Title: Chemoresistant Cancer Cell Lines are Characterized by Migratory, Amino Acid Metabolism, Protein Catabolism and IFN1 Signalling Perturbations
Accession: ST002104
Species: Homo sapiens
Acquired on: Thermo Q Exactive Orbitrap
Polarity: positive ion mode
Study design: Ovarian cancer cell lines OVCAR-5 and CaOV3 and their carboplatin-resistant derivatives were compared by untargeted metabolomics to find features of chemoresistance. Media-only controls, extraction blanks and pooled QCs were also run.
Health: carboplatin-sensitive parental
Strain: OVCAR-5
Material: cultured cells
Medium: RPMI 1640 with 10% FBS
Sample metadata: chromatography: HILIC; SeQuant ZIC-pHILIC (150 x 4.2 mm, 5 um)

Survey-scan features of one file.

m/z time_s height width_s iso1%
324.0919 476 5.9e5 4 -
419.0580 476 5.7e5 17 -
190.1076 477 8.0e5 58 -
114.0915 477 6.1e5 28 -
199.1445 477 5.8e5 21 -
145.0013 478 2.9e6 15 -
279.1591 480 5.8e5 30 -
147.0001 481 1.3e6 14 -
312.1302 482 1.5e6 15 -
399.9445 482 1.2e6 18 -
212.1160 482 7.9e5 12 -
144.9616 483 2.7e6 25 -
254.1022 483 2.0e6 14 -
276.1957 483 1.7e6 129 -
146.9589 483 1.1e6 15 -
490.8762 483 8.8e5 29 -
300.2041 484 1.5e6 29 -
158.0814 484 1.3e6 15 -
160.0967 484 8.3e5 38 -
369.9346 484 5.7e5 14 -
358.9182 485 1.1e6 16 -
151.0615 485 1.0e6 14 -
814.6288 485 5.6e5 7 -
123.0554 486 2.6e6 28 -
449.8492 486 9.4e5 42 -
410.1386 486 7.5e5 9 -
103.9509 486 6.1e5 34 -
209.1650 486 6.1e5 35 -
146.9617 487 1.2e6 13 -
447.8510 487 7.3e5 15 -
401.9429 487 1.5e6 11 -
128.9535 487 7.0e5 44 -
123.9550 487 6.7e5 25 -
422.7444 487 5.6e5 28 -
360.9163 489 9.5e5 25 -
145.0246 489 7.6e5 10 -
151.0968 489 6.6e5 14 -
146.9852 490 3.2e6 14 -
194.0483 490 1.2e6 17 -
206.0818 491 2.4e6 16 -
145.0051 491 1.7e6 5 -
472.3773 491 7.8e5 9 -
255.0972 491 7.1e5 33 -
142.0862 491 7.0e5 36 -
324.0922 491 6.0e5 8 -
144.9623 492 2.8e6 35 -
330.1236 492 1.1e6 43 -
203.1028 493 1.1e6 11 -
235.0806 493 1.1e6 19 -
235.8883 493 6.1e5 6 -
139.0502 493 6.0e5 20 -
146.9962 494 1.2e6 36 -
172.1163 495 7.4e5 76 -
141.1136 496 2.4e6 102 -
178.0533 496 2.4e6 43 -
333.8113 496 6.6e5 23 -
503.7137 496 6.1e5 11 -
134.0324 496 6.0e5 7 -
340.7387 496 5.7e5 18 -
242.8805 497 1.2e6 15 -
166.9802 497 6.8e5 37 -
249.1848 497 6.5e5 40 -
314.2804 497 6.0e5 8 -
184.0603 497 5.7e5 9 -
250.0510 498 1.3e6 51 -
154.0501 498 7.8e5 11 -
146.9334 498 6.8e5 112 -
217.0334 498 6.0e5 17 -
244.8785 500 1.5e6 20 -
411.1219 500 5.7e5 7 -
467.1962 502 1.1e6 21 -
269.1075 502 9.6e5 15 -
228.2686 502 5.9e5 12 -
119.0897 505 7.1e5 76 -
222.0874 506 6.3e5 12 -
150.1125 507 1.1e6 32 -
455.1855 507 7.5e5 14 -
227.1873 507 7.0e5 19 -
213.0304 507 6.7e5 7 -
151.0968 507 5.9e5 9 -
145.0023 507 3.2e6 10 -
144.9666 507 2.4e6 7 -
197.1287 507 1.7e6 12 -
146.9682 507 1.6e6 40 -
95.0605 507 1.4e6 148 -
147.0011 507 1.4e6 12 -
278.9858 507 1.2e6 19 -
137.0460 507 8.0e5 12 -
280.9840 507 7.7e5 13 -
235.8884 507 7.3e5 9 -
139.0503 507 7.1e5 4 -
136.0619 507 6.8e5 10 -
233.8906 507 6.6e5 6 -
212.1295 507 6.4e5 11 -
162.0762 508 2.0e6 16 -
251.0776 508 1.9e6 10 -
148.0429 508 1.7e6 15 -
453.1879 508 1.6e6 36 -
184.0970 508 1.3e6 19 -
340.2170 508 7.4e5 9 -
